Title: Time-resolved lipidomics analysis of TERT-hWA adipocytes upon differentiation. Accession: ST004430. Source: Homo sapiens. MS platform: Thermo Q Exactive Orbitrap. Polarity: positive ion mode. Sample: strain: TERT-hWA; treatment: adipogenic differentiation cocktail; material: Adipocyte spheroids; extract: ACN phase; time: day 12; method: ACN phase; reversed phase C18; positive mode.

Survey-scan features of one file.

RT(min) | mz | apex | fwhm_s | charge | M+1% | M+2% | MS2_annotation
21.50 | 907.7737 | 2.6e5 | 21 | 1 | 56 | 20 |
21.63 | 881.7574 | 2.6e5 | 21 | 1 | 59 | - |
21.67 | 876.8020 | 2.7e5 | 21 | 1 | 64 | 25 | TG 52:2, C55H102O6 [M+NH4]+
21.85 | 855.7416 | 1.6e5 | 19 | 1 | 64 | - |
21.90 | 566.8895 | 6.2e5 | 954 | - | - | - |
24.37 | 515.8924 | 2.0e5 | 824 | - | - | - |
24.63 | 490.8700 | 1.9e5 | 921 | - | - | - |
25.25 | 319.2246 | 1.8e5 | 853 | - | - | - |
25.29 | 354.2855 | 3.9e5 | 922 | - | - | - |
26.92 | 297.2425 | 3.1e5 | 997 | - | - | - |
26.92 | 314.2692 | 1.8e5 | 1011 | - | - | - |
27.01 | 272.1495 | 1.6e5 | 691 | - | - | - |
27.06 | 548.5046 | 3.6e6 | 550 | - | - | - | C35H66NO3+
27.06 | 308.2798 | 3.6e5 | 1278 | - | - | - | C16H38NO4+
27.06 | 328.0817 | 2.5e5 | 722 | - | - | - |
27.06 | 255.2321 | 1.8e5 | 1008 | - | - | - |
27.10 | 550.5112 | 2.9e5 | 460 | - | - | - |
27.19 | 438.3796 | 6.0e5 | 1319 | 1 | 29 | - | C23H52NO6+
27.19 | 264.2537 | 2.4e5 | 1005 | - | - | - |
27.19 | 265.2166 | 1.9e5 | 736 | - | - | - |
27.19 | 269.2478 | 1.8e5 | 925 | - | - | - |
27.19 | 475.4154 | 1.8e5 | 381 | - | - | - |
27.23 | 549.5080 | 1.4e6 | 479 | - | - | - |
27.23 | 318.1914 | 2.1e5 | 842 | - | - | - |
27.23 | 372.3196 | 1.8e5 | 744 | - | - | - |
27.32 | 419.3161 | 5.7e5 | 691 | - | - | - | C26H43O4+
27.32 | 545.3400 | 3.7e5 | 563 | - | - | - |
27.36 | 294.1551 | 2.1e5 | 829 | - | - | - |
27.36 | 764.5750 | 2.0e5 | 481 | 1 | 54 | - |
27.36 | 403.2331 | 1.8e5 | 707 | - | - | - |
27.36 | 370.1289 | 1.7e5 | 622 | - | - | - |
27.41 | 313.1929 | 5.5e5 | 848 | - | - | - |
27.45 | 327.0084 | 2.9e6 | 842 | - | - | - |
27.50 | 570.4586 | 3.2e5 | 1075 | - | - | - | C29H64NO9+
27.50 | 262.9129 | 1.9e5 | 362 | - | - | - |
27.50 | 420.3196 | 1.7e5 | 479 | - | - | - |
27.54 | 251.0471 | 4.3e5 | 829 | - | - | - |
27.54 | 378.2491 | 3.7e5 | 778 | 1 | 20 | - |
27.58 | 391.2847 | 8.9e6 | 778 | 1 | 26 | - |
27.58 | 279.1594 | 7.4e6 | 810 | - | - | - | C16H23O4+
27.58 | 313.1437 | 3.2e6 | 840 | - | - | - | C19H20O4 [M+H]+
27.58 | 327.0783 | 1.3e6 | 813 | - | - | - |
27.58 | 371.3160 | 8.0e5 | 813 | - | - | - | C22H43O4+
27.58 | 492.4055 | 5.4e5 | 556 | 1 | 35 | - | C30H54NO4+
27.58 | 289.2740 | 2.7e5 | 858 | - | - | - |
27.58 | 252.9975 | 1.8e5 | 638 | - | - | - |
27.67 | 284.9615 | 1.5e6 | 484 | - | - | - | C6H12Cl3O4P [M+H]+
27.67 | 286.9585 | 1.5e6 | 511 | - | - | - |
27.67 | 287.2220 | 4.6e5 | 630 | - | - | - |
27.67 | 271.1461 | 4.3e5 | 685 | - | - | - |
27.67 | 492.4420 | 1.7e5 | 352 | - | - | - |
27.72 | 288.9556 | 4.9e5 | 484 | - | - | - |
27.72 | 361.2225 | 3.9e5 | 667 | - | - | - | Tributyl citrate, C18H32O7 [M+H]+
27.80 | 291.2532 | 2.3e5 | 1056 | - | - | - |
27.85 | 255.1594 | 3.2e5 | 701 | - | - | - |
27.89 | 259.1907 | 5.3e5 | 853 | - | - | - |
27.89 | 393.2897 | 2.1e5 | 312 | - | - | - |
27.89 | 329.1575 | 1.8e5 | 776 | - | - | - |
27.89 | 414.3133 | 1.6e5 | 508 | - | - | - |
27.93 | 369.1254 | 6.7e5 | 770 | - | - | - | C21H22O4P+
27.93 | 512.4166 | 3.0e5 | 1085 | - | - | - | C26H58NO8+
27.93 | 600.4688 | 1.7e5 | 912 | - | - | - |
27.98 | 329.0054 | 2.8e6 | 848 | - | - | - |
27.98 | 482.4059 | 5.2e5 | 1257 | - | - | - | C25H56NO7+
27.98 | 468.3903 | 3.6e5 | 1136 | - | - | - |
27.98 | 478.3899 | 3.0e5 | 632 | - | - | - |
27.98 | 422.3268 | 1.8e5 | 791 | - | - | - |
28.07 | 314.1470 | 6.9e5 | 824 | - | - | - |
28.07 | 272.1860 | 2.5e5 | 861 | - | - | - |
28.11 | 331.0024 | 9.1e5 | 837 | - | - | - |
28.11 | 363.1719 | 2.0e5 | 866 | - | - | - |
28.20 | 334.1863 | 1.6e5 | 685 | - | - | - |
28.29 | 330.9002 | 1.8e5 | 410 | - | - | - |
28.51 | 424.3638 | 3.8e5 | 1160 | - | - | - |
28.51 | 275.2585 | 2.8e5 | 914 | - | - | - |
28.60 | 331.2028 | 2.4e5 | 600 | - | - | - |
28.68 | 280.1627 | 1.3e6 | 757 | 1 | 9 | - |
28.90 | 267.1723 | 3.8e5 | 1265 | - | - | - | C12H28O4P+
28.90 | 562.3664 | 1.7e5 | 693 | - | - | - |
28.95 | 304.2486 | 7.8e5 | 688 | - | - | - |
29.04 | 283.2635 | 4.5e5 | 1378 | - | - | - | C18H35O2+
29.08 | 251.1856 | 6.5e5 | 1270 | 1 | 17 | - | C12H27O5+
29.39 | 328.0118 | 3.0e5 | 757 | - | - | - |
29.65 | 526.4323 | 4.1e5 | 1343 | - | - | - | C27H60NO8+
29.65 | 398.8880 | 1.7e5 | 434 | - | - | - |
29.65 | 253.1801 | 1.6e5 | 797 | - | - | - |
29.70 | 277.1286 | 5.6e5 | 856 | - | - | - | C12H21O7+
29.74 | 299.1469 | 1.7e5 | 746 | - | - | - |
29.78 | 273.1849 | 3.5e5 | 775 | - | - | - |
29.96 | 363.2531 | 1.8e5 | 693 | - | - | - |
30.09 | 466.8756 | 1.6e5 | 428 | - | - | - |
30.27 | 399.2297 | 3.2e5 | 794 | - | - | - |
30.40 | 553.4600 | 7.9e5 | 571 | - | - | - |
30.75 | 614.4846 | 2.3e5 | 1072 | - | - | - |
31.24 | 415.2730 | 1.9e5 | 1184 | - | - | - |
31.33 | 584.4740 | 1.7e5 | 813 | - | - | - |
31.33 | 483.4094 | 1.6e5 | 1088 | - | - | - |
31.37 | 269.1363 | 2.2e5 | 853 | - | - | - |
31.42 | 330.0088 | 2.9e5 | 730 | - | - | - |
31.64 | 414.2702 | 1.2e6 | 1241 | - | - | - |
31.64 | 350.9874 | 2.4e5 | 840 | - | - | - |
31.68 | 410.8567 | 2.8e5 | 1222 | - | - | - |
31.68 | 478.8445 | 2.2e5 | 1259 | - | - | - |
31.68 | 342.8690 | 2.1e5 | 1138 | - | - | - |
31.68 | 412.8537 | 1.6e5 | 1192 | - | - | - |
31.72 | 393.2987 | 3.4e5 | 1305 | - | - | - |
31.72 | 271.1155 | 2.1e5 | 877 | - | - | - |
31.77 | 302.1447 | 4.3e5 | 995 | - | - | - |
31.77 | 556.4428 | 2.5e5 | 1003 | - | - | - |
31.81 | 554.4633 | 3.0e5 | 484 | - | - | - |
31.81 | 251.0005 | 2.3e5 | 722 | - | - | - |
31.99 | 383.2045 | 7.0e5 | 1243 | - | - | - |
31.99 | 336.1290 | 2.7e5 | 1075 | - | - | - |
31.99 | 285.1312 | 1.9e5 | 574 | - | - | - |
32.03 | 284.9104 | 3.3e5 | 1251 | - | - | - |
32.08 | 348.9904 | 2.4e5 | 813 | - | - | - |
32.08 | 313.1623 | 1.7e5 | 837 | - | - | - |
32.13 | 335.1256 | 1.2e6 | 1136 | - | - | - |
32.13 | 441.2982 | 3.4e5 | 1241 | - | - | - | C26H42NaO4+
32.17 | 413.2667 | 4.3e6 | 1297 | - | - | - |
32.17 | 309.2040 | 2.5e5 | 762 | - | - | - |
32.17 | 425.2153 | 2.3e5 | 1144 | - | - | - |
32.17 | 311.1469 | 2.2e5 | 877 | - | - | - |
32.17 | 269.2095 | 2.0e5 | 1029 | - | - | - |
32.21 | 267.1958 | 3.0e5 | 928 | - | - | - |
32.26 | 330.2196 | 3.0e5 | 1262 | - | - | - |
32.26 | 369.8881 | 1.7e5 | 874 | - | - | - |
32.26 | 341.1575 | 1.7e5 | 760 | - | - | - |
32.30 | 349.0604 | 1.6e5 | 904 | - | - | - |
32.30 | 281.1735 | 1.6e5 | 1133 | - | - | - |
32.35 | 267.1206 | 1.9e5 | 866 | - | - | - |
32.39 | 546.8320 | 1.9e5 | 230 | - | - | - |
32.43 | 327.1418 | 1.9e5 | 762 | - | - | - |
32.48 | 437.8757 | 1.8e5 | 1120 | - | - | - |
32.52 | 301.1413 | 2.4e6 | 1069 | - | - | - |
32.52 | 352.8979 | 8.4e5 | 267 | - | - | - |
32.52 | 340.9291 | 5.3e5 | 431 | 1 | 17 | - |
32.52 | 272.9417 | 4.2e5 | 399 | - | - | - |
32.52 | 379.9170 | 3.5e5 | 215 | - | - | - |
32.52 | 354.8948 | 2.6e5 | 265 | - | - | - |
32.52 | 311.9294 | 2.2e5 | 278 | - | - | - |
32.52 | 262.0507 | 1.6e5 | 346 | - | - | - |
32.57 | 420.8855 | 9.8e5 | 228 | - | - | - |
32.57 | 488.8731 | 8.3e5 | 175 | - | - | - |
32.57 | 556.8607 | 6.4e5 | 138 | - | - | - |
32.57 | 624.8481 | 5.7e5 | 90 | - | - | - |
32.57 | 692.8356 | 4.8e5 | 56 | - | - | - |
32.57 | 408.9168 | 4.1e5 | 281 | 1 | 17 | - |
32.57 | 760.8228 | 3.9e5 | 16 | - | - | - |
32.57 | 326.3785 | 3.8e5 | 352 | 1 | 19 | - |
32.57 | 447.9046 | 3.6e5 | 185 | - | - | - |
32.57 | 476.9044 | 3.5e5 | 225 | 1 | 21 | - |
32.57 | 515.8924 | 3.0e5 | 119 | - | - | - |
32.57 | 422.8822 | 2.9e5 | 217 | - | - | - |
32.57 | 490.8700 | 2.6e5 | 138 | - | - | - |
32.57 | 558.8575 | 2.2e5 | 26 | - | - | - |
32.57 | 583.8798 | 2.1e5 | 98 | - | - | - |
32.57 | 612.8793 | 2.0e5 | 135 | - | - | - |
32.57 | 694.8328 | 1.7e5 | 16 | - | - | - |
32.57 | 626.8452 | 1.7e5 | 61 | - | - | - |
32.57 | 680.8671 | 1.6e5 | 24 | - | - | - |
32.61 | 668.8705 | 1.2e6 | 8 | - | - | - |
32.61 | 872.8327 | 1.1e6 | 11 | - | - | - |
32.61 | 273.1676 | 7.9e5 | 193 | 1 | 12 | - |
32.61 | 600.8832 | 5.3e5 | 8 | - | - | - |
32.61 | 299.1105 | 5.1e5 | 307 | 1 | 11 | - |
32.61 | 255.0590 | 4.3e5 | 1152 | - | - | - |
32.61 | 771.3533 | 4.3e5 | 8 | 2 | 139 | - |
32.61 | 544.8920 | 3.3e5 | 111 | - | - | - |
32.61 | 765.8373 | 3.1e5 | 11 | - | - | - |
32.61 | 828.8105 | 2.8e5 | 16 | - | - | - |
32.61 | 833.8249 | 2.8e5 | 11 | - | - | - |
32.61 | 697.8502 | 2.7e5 | 11 | - | - | - |
32.61 | 873.3345 | 2.7e5 | 11 | - | - | - |
32.61 | 799.8313 | 2.7e5 | 8 | - | - | - |
32.61 | 901.8121 | 2.5e5 | 8 | 1 | 34 | - |
32.61 | 669.3723 | 2.5e5 | 8 | - | - | - |
32.61 | 896.7972 | 2.5e5 | 13 | - | - | - |
32.61 | 731.8435 | 2.3e5 | 8 | - | - | - |
32.61 | 663.8557 | 2.3e5 | 8 | - | - | - |
32.61 | 651.8674 | 2.2e5 | 34 | - | - | - |
32.61 | 867.8184 | 2.1e5 | 8 | - | - | - |
32.61 | 317.1152 | 1.9e5 | 42 | - | - | - |
32.61 | 964.7842 | 1.7e5 | 16 | - | - | - |
32.61 | 1003.7918 | 1.6e5 | 8 | - | - | - |
32.61 | 1032.7718 | 1.6e5 | 16 | - | - | - |
32.61 | 277.9104 | 1.6e5 | 16 | - | - | - |
32.61 | 969.7995 | 1.6e5 | 8 | - | - | - |
32.66 | 362.9265 | 1.6e7 | 13 | 1 | 6 | 2 |
32.66 | 430.9143 | 1.5e7 | 13 | 1 | 8 | 3 |
32.66 | 498.9018 | 1.1e7 | 11 | 1 | 9 | 3 |
32.66 | 294.9392 | 8.3e6 | 11 | 1 | 5 | - |
32.66 | 566.8894 | 7.8e6 | 13 | 1 | 10 | 3 |
32.66 | 634.8767 | 6.4e6 | 11 | 1 | 11 | 3 |
32.66 | 702.8641 | 5.5e6 | 11 | 1 | 11 | - |
32.66 | 770.8516 | 4.2e6 | 11 | 1 | 14 | - |
32.66 | 838.8389 | 3.4e6 | 11 | 1 | 13 | - |
32.66 | 906.8265 | 2.4e6 | 11 | 1 | 15 | - |
32.66 | 974.8141 | 1.9e6 | 11 | 1 | 15 | - |
32.66 | 736.8579 | 1.5e6 | 11 | - | - | - |
